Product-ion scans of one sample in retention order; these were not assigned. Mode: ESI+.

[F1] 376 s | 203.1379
74.091/97
112.073/15
113.056/8
133.096/6
143.141/8
145.119/7
147.072/5
155.086/100
156.069/5
159.132/4
161.121/7
170.127/10
175.213/8
185.154/25

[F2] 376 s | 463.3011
157.002/31
305.158/30
327.148/21
353.222/15
369.149/100
376.315/44
387.228/53
389.321/15
403.209/23
405.294/57
427.398/13
431.249/23
445.309/80
446.182/48

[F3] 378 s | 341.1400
91.068/100
105.035/7
111.035/14
113.050/11
159.112/10
171.111/7
189.160/7
219.116/41
235.126/35
249.102/23
271.218/13
281.199/10
309.276/15
323.254/28

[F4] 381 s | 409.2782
277.161/4
292.221/35
293.184/22
332.221/7
333.269/6
336.213/3
349.241/3
360.219/4
361.259/4
391.372/8
392.279/100

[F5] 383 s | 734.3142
549.582/100
604.546/16
649.427/26
653.520/48
659.621/16
670.593/20
675.593/31
693.208/15
699.317/16
700.085/16
702.593/35
715.588/20
716.563/43
717.555/43

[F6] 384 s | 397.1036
195.036/15
209.174/16
265.184/17
266.932/18
283.185/35
309.264/21
323.232/18
337.163/31
339.196/22
361.302/18
365.236/51
378.192/23
379.227/100
380.204/35

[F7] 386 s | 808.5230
199.076/29
225.126/4
243.137/3
331.227/10
375.215/5
533.394/3
621.438/6
639.555/5
709.514/10
727.473/100

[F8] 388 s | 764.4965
199.073/24
225.118/3
331.129/12
375.185/5
507.326/4
577.453/6
595.426/7
665.522/10
683.462/100

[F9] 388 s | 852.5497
109.101/5
133.085/11
199.132/100
213.148/25
225.147/12

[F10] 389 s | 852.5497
199.091/29
225.138/4
243.166/4
331.227/11
375.274/6
419.390/3
445.385/3
577.490/4
595.442/3
665.499/9
683.569/10
753.521/13
770.386/3
771.578/100

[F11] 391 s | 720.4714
199.114/25
243.146/3
331.210/11
375.247/6
463.292/4
533.425/5
551.396/7
621.490/9
639.478/100

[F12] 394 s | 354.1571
103.048/20
123.110/6
175.113/15
222.234/16
256.218/6
270.174/6
280.211/7
293.222/6
296.259/15
318.281/8
319.268/10
322.285/8
336.237/100
337.234/44

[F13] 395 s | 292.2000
163.181/8
164.094/14
209.158/28
215.186/21
232.222/10
234.151/12
236.072/7
246.220/14
249.238/7
256.258/9
264.252/9
273.196/26
274.183/100
275.142/28

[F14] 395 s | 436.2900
99.030/9
292.298/9
336.175/10
337.264/19
372.373/12
373.261/51
378.355/43
390.386/13
391.269/11
400.265/9
404.335/12
417.495/12
418.325/100
419.329/35

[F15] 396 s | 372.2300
255.185/4
256.195/4
288.160/100
289.077/10
309.123/3
312.223/4
327.210/6
330.288/4
337.219/5
354.218/55
355.176/45
355.856/4

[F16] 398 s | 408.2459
292.202/100
332.248/26
360.234/12
361.234/6
390.279/4
391.200/3

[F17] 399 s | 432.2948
156.165/12
312.311/8
344.210/5
358.332/10
369.295/9
372.311/7
381.302/6
385.354/6
387.301/30
396.391/8
397.340/15
400.289/6
414.242/46
415.293/100

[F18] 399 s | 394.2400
233.150/15
275.175/21
277.175/14
291.193/100
293.204/21
294.207/28
308.195/19
310.176/12
318.180/40
323.217/39
324.220/14
338.026/23
349.231/18
376.180/11

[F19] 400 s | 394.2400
292.246/10
293.264/17
294.266/31
308.243/15
318.220/100
318.887/6
323.327/14
324.326/4
338.195/8
348.352/4
349.229/8
375.339/3
376.337/26
377.290/20

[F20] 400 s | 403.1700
138.055/10
197.136/5
255.099/7
265.101/11
266.174/12
267.090/21
283.211/17
287.238/6
329.277/14
343.237/7
371.204/10
384.174/15
385.219/100
386.163/28

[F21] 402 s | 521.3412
123.033/15
181.040/23
196.138/20
215.053/64
339.182/24
409.293/17
427.194/20
445.228/100
461.222/13
463.259/66
489.283/42
491.389/18
503.366/54
504.353/15

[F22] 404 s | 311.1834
123.106/13
139.061/18
153.144/11
193.241/10
195.150/11
223.208/10
235.221/9
237.175/12
251.212/84
253.276/13
265.241/17
275.306/17
279.253/11
293.242/100

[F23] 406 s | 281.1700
123.060/4
207.081/4
221.133/7
223.126/10
235.113/19
239.137/6
245.121/13
249.198/3
262.146/3
263.153/100
264.056/4

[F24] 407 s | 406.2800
123.116/4
135.080/3
140.143/8
206.117/15
209.116/11
220.107/17
221.116/9
239.198/4
304.165/100
322.175/72
360.225/6
378.332/77
388.220/5
389.120/3

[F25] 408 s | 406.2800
304.171/100
322.220/6
360.254/4
361.249/5
371.337/4
378.383/43
388.305/23
389.268/19

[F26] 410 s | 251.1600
123.103/32
154.178/6
175.152/7
177.172/5
187.177/7
191.224/14
193.105/8
195.154/7
205.169/9
209.202/11
215.225/17
223.201/5
233.201/100
234.157/8

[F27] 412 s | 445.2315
255.215/26
295.143/51
296.202/17
297.139/14
313.182/14
329.266/27
357.294/16
371.285/15
376.292/17
385.229/19
413.330/23
415.328/16
427.334/40
429.121/100

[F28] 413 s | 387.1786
97.052/4
105.064/100
119.021/7
127.002/16
137.054/3
145.044/5
233.070/6
245.116/4
263.075/16
265.131/10
281.110/44
369.227/7

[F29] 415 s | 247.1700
125.048/7
135.007/6
148.980/13
173.089/12
187.087/9
189.151/6
191.183/6
201.177/20
203.161/7
205.094/19
215.149/3
219.112/72
229.114/100
230.057/6

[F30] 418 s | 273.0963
203.120/10
213.106/100
215.124/8
227.263/4
231.177/6
245.197/5
255.143/27
256.092/5

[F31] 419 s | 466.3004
123.115/50
140.142/28
181.025/58
186.023/27
233.151/33
277.176/96
279.152/31
332.934/58
335.182/37
350.944/37
407.238/47
409.248/64
411.094/100
449.280/42

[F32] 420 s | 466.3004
295.245/13
335.334/18
390.280/15
391.369/14
393.373/24
407.300/46
408.277/96
409.271/75
411.218/35
419.398/22
420.420/40
448.511/21
449.355/100
450.339/20

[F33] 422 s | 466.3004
353.374/6
378.411/4
390.269/6
407.238/6
408.295/100
419.286/55
420.293/8
421.234/7
430.414/5
431.291/4
434.340/5
447.450/9
448.331/61
449.212/24

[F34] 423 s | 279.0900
149.125/10
164.140/7
171.212/6
193.166/10
205.104/30
219.187/10
221.162/21
223.219/5
233.266/8
243.245/14
247.174/7
251.235/5
260.286/8
261.184/100

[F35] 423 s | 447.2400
105.069/6
138.057/5
171.149/8
181.023/100
208.223/5
255.119/7
255.154/6
272.078/10
281.710/5
289.103/93
290.093/33
299.132/5
311.085/7
402.238/23

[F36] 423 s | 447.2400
171.147/27
180.982/15
289.121/100
360.393/25
387.213/46
388.317/51
389.323/19
399.309/16
402.318/29
415.359/18
428.327/22
429.272/45
430.176/19
431.153/43

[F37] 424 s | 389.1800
105.070/100
106.070/54
107.052/12
127.040/13
128.113/7
264.179/11
265.146/15
267.183/8
281.190/9
282.304/24
283.148/34
329.265/7
333.283/38
371.283/22

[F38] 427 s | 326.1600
207.222/21
225.246/6
243.127/58
268.224/15
281.289/15
282.264/15
284.280/23
290.273/13
291.218/13
294.195/22
298.290/17
308.267/100
309.202/36
311.251/11

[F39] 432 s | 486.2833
100.132/10
138.115/23
210.167/83
210.781/7
267.257/7
369.353/6
387.239/100
387.883/5
411.402/5
425.326/7
426.271/7
428.338/6
468.375/9
469.348/8

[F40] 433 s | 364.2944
277.190/100
280.061/10
280.168/10
281.043/13
289.173/7
292.200/8
293.205/26
314.173/22
318.180/63
332.186/8
336.191/28
345.236/20
346.200/43
346.238/15

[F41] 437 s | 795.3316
409.192/100
437.331/17
513.439/18
553.412/18
557.456/19
597.492/18
655.263/17
677.250/21
679.273/23
735.388/18
737.364/19
763.528/58
777.477/66
778.509/23

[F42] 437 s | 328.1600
178.963/15
245.015/56
255.190/13
256.127/32
268.233/10
270.245/14
272.122/11
283.200/23
284.163/16
293.252/33
296.207/14
310.160/79
311.180/100
328.164/69

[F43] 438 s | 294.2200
123.112/7
164.066/45
178.159/8
182.089/41
192.138/7
193.140/10
206.239/12
220.170/17
236.250/9
238.236/31
258.225/12
266.279/10
276.175/100
277.209/20

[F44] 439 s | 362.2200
99.078/29
112.971/16
115.054/14
157.043/20
247.126/96
248.175/14
279.051/36
291.275/42
292.256/35
315.285/18
343.260/17
344.258/96
345.216/72
362.217/100

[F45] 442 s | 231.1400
109.064/10
135.080/15
149.059/8
159.080/3
161.096/5
173.095/4
175.075/5
175.111/8
187.111/3
189.090/3
189.127/7
203.106/5
203.142/12
231.137/100

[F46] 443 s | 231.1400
109.064/46
121.074/5
135.065/58
149.070/40
159.098/6
161.083/14
173.096/25
175.069/100
187.161/49
189.103/75
201.049/8
203.136/96
213.134/36
214.145/5

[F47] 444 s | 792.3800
335.400/4
426.124/4
604.241/5
605.773/6
606.678/27
607.662/100
664.362/4
711.530/4
720.060/6
757.364/5
760.502/7
766.544/4
774.469/12
775.604/18

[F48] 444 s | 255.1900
113.039/5
154.034/12
181.073/3
191.207/5
195.119/13
209.116/6
219.175/13
227.085/7
237.156/100
238.083/5

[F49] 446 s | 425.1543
210.157/100
216.249/41
289.101/38
309.186/14
323.169/18
337.203/20
351.306/16
365.230/43
381.223/19
393.249/23
395.202/21
406.268/13
407.250/78
408.366/44

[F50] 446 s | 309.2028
123.092/8
225.237/6
235.153/6
237.130/7
239.085/12
245.199/8
249.167/12
251.262/12
253.123/8
263.193/15
267.216/9
273.171/10
277.199/36
291.154/100

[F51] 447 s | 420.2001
123.115/7
163.165/8
220.118/49
292.216/10
318.279/6
369.205/12
374.219/7
375.293/6
384.392/6
385.252/10
388.321/14
389.377/10
402.310/41
403.338/100

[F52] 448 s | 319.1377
164.132/8
235.194/7
259.255/9
260.169/12
261.215/7
262.244/14
273.141/28
274.129/100
278.331/10
285.262/14
288.238/98
301.220/25
302.298/90
303.196/27

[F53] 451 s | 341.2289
239.148/5
240.214/4
253.260/7
267.202/3
277.209/11
281.250/6
295.235/4
305.221/13
309.213/100
323.224/35

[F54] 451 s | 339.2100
163.072/16
239.124/3
245.150/4
263.161/100
293.171/4
309.203/6
339.213/26

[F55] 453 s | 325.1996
123.117/18
127.038/11
137.066/18
179.126/17
249.153/19
265.170/20
267.228/14
279.308/15
283.143/25
289.293/16
293.160/43
306.297/13
307.243/100
308.238/11

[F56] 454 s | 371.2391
181.160/10
195.117/7
239.222/32
241.218/8
259.162/11
297.276/24
311.257/31
313.372/15
325.261/9
326.208/40
329.155/11
339.276/100
353.275/63
354.276/19

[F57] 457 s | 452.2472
99.005/23
111.033/15
113.023/22
123.030/12
338.240/11
340.985/15
381.292/28
388.318/29
389.336/55
393.319/13
394.405/23
407.296/18
434.309/93
435.303/100

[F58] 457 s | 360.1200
252.104/13
277.031/24
286.104/9
297.243/10
300.214/10
303.354/11
312.291/12
314.182/14
315.221/10
325.208/13
328.157/27
341.314/22
342.172/100
343.201/85

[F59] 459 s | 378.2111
97.094/21
99.011/28
113.011/20
114.985/28
123.048/14
248.161/12
277.249/17
294.015/25
318.163/13
332.175/21
346.209/23
359.216/13
360.234/100
361.234/39

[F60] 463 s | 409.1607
292.312/3
308.232/100
309.237/41
349.318/4
390.318/25
391.322/26
392.244/7

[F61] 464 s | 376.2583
209.157/9
275.221/4
292.210/13
293.204/100
293.906/5
302.203/46
313.234/4
320.272/14
341.298/3
357.245/5
358.299/77
359.202/23

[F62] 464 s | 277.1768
137.096/1
149.023/18
149.059/10
175.075/2
189.090/2
203.069/1
221.080/1
231.137/2
233.150/2
245.150/36
247.166/2
259.131/3
259.205/1
277.174/100

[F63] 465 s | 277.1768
149.055/60
155.092/7
189.204/8
203.094/54
205.135/28
217.172/15
219.138/14
221.180/14
231.204/10
235.163/15
245.196/100
247.293/9
249.191/12
259.196/95

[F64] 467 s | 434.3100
283.150/4
371.334/4
376.368/37
387.340/8
388.276/47
389.302/100
416.333/9

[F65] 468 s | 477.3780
102.112/100
364.295/8
376.319/84
377.289/56
378.277/13
459.381/3

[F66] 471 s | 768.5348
252.200/14
393.352/56
394.045/19
435.244/16
458.069/22
501.442/18
563.566/38
651.299/15
669.755/23
709.252/28
727.975/18
732.172/17
733.264/14
751.605/100

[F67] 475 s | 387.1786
97.025/4
105.066/100
119.031/7
127.034/17
145.044/5
233.088/5
245.072/4
263.091/19
265.136/11
281.095/44
369.222/3

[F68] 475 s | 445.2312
161.173/7
179.108/7
239.140/18
265.158/7
295.341/7
351.142/6
375.128/15
388.213/35
408.963/32
410.352/21
413.165/20
427.261/32
429.202/100

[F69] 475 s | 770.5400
351.250/20
382.697/35
395.262/26
409.838/25
432.523/15
560.462/22
570.430/22
588.470/25
633.230/17
696.403/16
721.657/18
735.541/21
738.232/24
753.430/100

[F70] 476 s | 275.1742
137.083/4
153.097/4
187.145/4
189.187/6
202.777/3
215.082/6
217.121/9
218.135/8
219.085/100
229.258/7
233.064/13
247.149/8
257.241/40
257.972/4

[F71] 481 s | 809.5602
376.389/98
416.262/49
434.266/100
551.307/39
695.698/24
711.847/22
734.881/29
747.410/32
750.682/46
760.881/45
774.599/44
777.397/43
791.644/48
792.472/40

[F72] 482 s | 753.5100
142.885/3
172.998/3
363.039/4
376.258/67
377.261/100
378.264/53
383.408/4
411.804/4
481.144/4
485.188/4
606.350/4
662.822/4
697.235/4

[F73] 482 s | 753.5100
376.293/55
377.295/100
378.266/55
378.954/3

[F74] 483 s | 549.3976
98.096/11
156.138/100
174.148/42
376.258/8

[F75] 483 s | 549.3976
156.129/12
174.152/22
376.327/60
531.419/100
532.115/4

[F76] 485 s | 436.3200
101.136/6
104.957/6
112.067/5
135.117/7
138.960/6
172.188/6
213.124/6
291.185/8
299.036/7
303.174/9
362.364/6
376.255/16
377.262/100
378.264/11

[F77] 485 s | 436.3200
376.310/20
377.300/100
378.187/18
418.230/13
419.343/38

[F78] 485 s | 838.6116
208.006/19
228.117/17
631.664/49
653.668/100
693.395/18
736.457/18
740.780/36
751.704/85
757.689/22
802.386/19
803.361/19
806.380/30
820.809/32
821.652/18

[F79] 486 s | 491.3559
116.091/25
376.314/100
433.397/10

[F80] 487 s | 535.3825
142.122/100
160.133/67
376.258/14

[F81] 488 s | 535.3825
142.087/7
160.082/14
376.308/82
517.433/100

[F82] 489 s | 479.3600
104.105/11
376.350/100
377.426/12
378.349/15
419.278/3
421.228/6
435.435/6
461.474/12
462.370/4

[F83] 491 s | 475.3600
100.112/68
376.259/100
475.361/19

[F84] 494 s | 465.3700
335.258/6
335.883/4
349.063/3
376.332/100
377.390/95
378.327/67
405.373/5
433.303/5
447.353/12

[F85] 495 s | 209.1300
113.067/5
123.063/4
125.103/8
126.103/47
135.088/8
149.149/16
151.114/9
152.098/4
153.190/16
163.180/10
177.072/4
181.154/18
191.126/100
192.126/10

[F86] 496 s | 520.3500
123.125/7
144.080/26
145.051/70
376.366/22
377.290/19
378.370/10
379.240/15
460.425/100
461.327/7
462.307/10
488.337/10
502.310/33
503.365/85
520.357/9

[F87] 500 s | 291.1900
149.087/24
163.080/13
169.111/12
209.095/52
217.196/13
231.130/22
233.156/14
235.126/16
245.141/28
249.224/12
255.260/16
263.214/15
273.141/100
274.175/35

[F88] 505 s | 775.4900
398.260/57
399.257/100
400.251/65

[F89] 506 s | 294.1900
191.998/8
196.191/3
206.210/4
209.092/63
210.138/100
211.100/18
219.149/8
220.236/11
238.285/4
275.211/11
276.295/60
277.133/21

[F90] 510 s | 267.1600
121.059/6
123.050/10
135.047/14
149.030/50
151.031/28
169.061/14
191.155/7
203.122/7
209.083/8
211.131/7
221.146/10
231.193/24
235.118/8
249.166/100

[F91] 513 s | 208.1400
95.100/22
108.093/16
122.104/29
123.151/12
125.100/17
127.097/12
130.928/10
150.117/31
151.109/48
163.209/8
165.097/53
190.231/100
191.244/31

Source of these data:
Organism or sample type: Homo sapiens
Acquired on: LTQ Orbitrap Velos
This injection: time: 24 h; treatment: icMERS-CoV infection; material: primary human airway epithelial cells; method: lipidomics LC-MS/MS positive mode, HSS T3 column, LTQ Orbitrap Velos
Dataset: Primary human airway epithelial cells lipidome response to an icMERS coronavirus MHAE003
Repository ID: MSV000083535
